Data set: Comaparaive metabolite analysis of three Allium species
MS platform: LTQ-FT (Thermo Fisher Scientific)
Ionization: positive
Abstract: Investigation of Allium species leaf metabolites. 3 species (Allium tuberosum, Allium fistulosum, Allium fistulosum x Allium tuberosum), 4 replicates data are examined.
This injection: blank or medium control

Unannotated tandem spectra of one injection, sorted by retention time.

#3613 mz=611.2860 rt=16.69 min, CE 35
33-100%: 397.2558 / 398.2913 / 448.2361 / 449.2156
8-33%: 195.1354 / 366.1713 / 399.2880 / 437.2355 / 450.3207 / 578.2123 / 579.3217
0-8%: 196.1915 / 236.2720 / 349.2885 / 365.1915 / 368.1757 / 369.2424 / 436.2361

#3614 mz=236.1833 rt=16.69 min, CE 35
33-100%: 166.0642
8-33%: 151.0933
0-8%: 221.1297

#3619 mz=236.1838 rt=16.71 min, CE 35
33-100%: 86.1179 / 166.1042
8-33%: 151.0650

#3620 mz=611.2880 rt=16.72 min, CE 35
33-100%: 397.2529 / 398.2430 / 448.1669 / 449.2046
8-33%: 195.1099 / 366.2728 / 369.1611 / 399.2645 / 437.1844 / 450.2055 / 578.2823
0-8%: 196.1702 / 236.1306 / 365.3267 / 368.2071 / 436.3657 / 579.2757

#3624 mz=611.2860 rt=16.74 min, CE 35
33-100%: 397.2634 / 398.2694 / 448.2024 / 449.2140
8-33%: 195.1032 / 366.2609 / 369.1703 / 399.2880 / 437.1967 / 450.2512 / 578.2153
0-8%: 196.1703 / 236.1962 / 365.3568 / 367.2938 / 368.2338 / 436.3111 / 579.4119 / 592.3445 / 593.3307

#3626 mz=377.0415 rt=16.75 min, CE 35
33-100%: 308.0049 / 309.0346

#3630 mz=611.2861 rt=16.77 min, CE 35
33-100%: 397.2274 / 398.2334 / 448.2693 / 449.2084
8-33%: 195.0594 / 236.1568 / 366.2042 / 369.2177 / 399.2213 / 436.2647 / 437.2615 / 450.1952 / 578.2228
0-8%: 196.1612 / 365.2965 / 368.2601 / 579.3622 / 593.1797

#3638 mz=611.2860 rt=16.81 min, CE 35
33-100%: 397.2656 / 398.2956 / 448.2308 / 449.2647
8-33%: 195.0897 / 366.2431 / 369.2856 / 399.2448 / 437.1720 / 450.3732 / 578.2294 / 579.3596
0-8%: 196.1196 / 236.0641 / 365.1478 / 367.2690 / 368.2062 / 436.1365

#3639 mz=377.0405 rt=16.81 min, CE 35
33-100%: 308.9620
8-33%: 307.9835

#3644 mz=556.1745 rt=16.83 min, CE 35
33-100%: 373.1281 / 509.7941 / 537.8577 / 541.8370
8-33%: 331.1815 / 355.0225 / 357.1639 / 371.0500 / 435.0247 / 439.2290 / 455.9643 / 462.7760 / 474.4974 / 475.4254 / 488.3167 / 491.7742 / 519.8248 / 520.6130 / 525.0800 / 525.9249 / 526.7953 / 527.4413 / 533.7681 / 538.7954 / 540.6900 / 543.2738 / 544.2086
0-8%: 375.4238 / 399.3636 / 454.7180 / 484.2027 / 496.1748 / 510.9496 / 512.0836 / 521.2187 / 547.1454

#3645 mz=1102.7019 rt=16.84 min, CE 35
33-100%: 665.3530 / 666.2620 / 1084.5664
8-33%: 485.2838 / 486.2749 / 647.2233 / 648.3082 / 892.4067 / 893.3116 / 989.5209 / 1044.5242
0-8%: 487.2648 / 505.3725 / 598.4281 / 607.4012 / 608.3406 / 638.3617 / 745.5366 / 834.7917 / 876.3519 / 971.3734 / 1043.8130

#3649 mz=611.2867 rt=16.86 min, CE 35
33-100%: 397.2649 / 398.2821 / 448.2023 / 449.2616
8-33%: 195.1168 / 366.2452 / 369.2349 / 399.3613 / 437.1904 / 450.3503 / 578.2228 / 579.3706
0-8%: 196.2002 / 236.1846 / 365.2174 / 368.2211 / 436.1799 / 593.3126

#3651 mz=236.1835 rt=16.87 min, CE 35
33-100%: 166.1270
8-33%: 151.1771

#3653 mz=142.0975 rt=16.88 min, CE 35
33-100%: 98.0990
0-8%: 113.9679

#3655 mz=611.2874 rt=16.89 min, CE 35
33-100%: 397.3229 / 398.3238 / 448.2182 / 449.2235 / 578.2488
8-33%: 195.1403 / 366.2268 / 369.2569 / 399.2975 / 437.1581 / 450.2528 / 579.4241
0-8%: 196.2275 / 236.2339 / 237.1931 / 365.2255 / 368.1803 / 436.1940

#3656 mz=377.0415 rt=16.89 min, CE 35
33-100%: 308.9222
8-33%: 307.9371

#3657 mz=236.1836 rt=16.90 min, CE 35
33-100%: 86.0908 / 166.0846
8-33%: 151.1026

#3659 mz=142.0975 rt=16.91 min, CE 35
33-100%: 97.9996
0-8%: 114.0623

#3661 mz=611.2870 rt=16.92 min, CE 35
33-100%: 397.2882 / 398.2449 / 448.2278 / 449.2012
8-33%: 195.1251 / 366.2826 / 369.3032 / 399.2120 / 437.2661 / 450.2220 / 578.3029 / 579.2833
0-8%: 196.2110 / 236.1335 / 237.1193 / 365.3040 / 368.1960 / 436.2654

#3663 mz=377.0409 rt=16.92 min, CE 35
33-100%: 309.0621
8-33%: 307.9639

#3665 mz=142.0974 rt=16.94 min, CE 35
33-100%: 98.0414
0-8%: 114.0621

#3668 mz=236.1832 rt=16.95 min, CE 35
33-100%: 86.1165 / 166.0988
8-33%: 151.1034
0-8%: 221.0941

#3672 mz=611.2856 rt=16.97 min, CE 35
33-100%: 397.2664 / 398.2498 / 448.2311 / 449.2214
8-33%: 195.1193 / 366.2263 / 369.2008 / 399.2536 / 437.2036 / 450.1963 / 578.2685
0-8%: 196.1329 / 236.2008 / 237.1980 / 365.2662 / 368.2434 / 436.2170 / 579.3915

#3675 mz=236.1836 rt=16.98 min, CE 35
33-100%: 166.1026
0-8%: 151.0818

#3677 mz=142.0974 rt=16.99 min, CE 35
33-100%: 97.9882
0-8%: 113.9872

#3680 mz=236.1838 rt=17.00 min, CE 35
33-100%: 86.1131 / 166.1325
8-33%: 151.0928
0-8%: 221.1209

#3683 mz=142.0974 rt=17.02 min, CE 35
33-100%: 97.9928
0-8%: 113.9908

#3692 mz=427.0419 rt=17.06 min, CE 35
33-100%: 278.2950 / 410.4899 / 411.2396 / 412.0685
8-33%: 279.1498 / 321.9536 / 340.9502 / 366.0691 / 381.2021 / 382.9358 / 384.9644 / 396.1156 / 409.3622
0-8%: 334.7633 / 336.7975 / 344.8658 / 352.7373 / 381.9151 / 395.0518 / 403.8749 / 417.3409 / 418.8439

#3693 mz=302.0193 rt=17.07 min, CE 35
33-100%: 260.7907

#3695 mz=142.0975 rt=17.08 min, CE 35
33-100%: 98.0035
0-8%: 113.9459
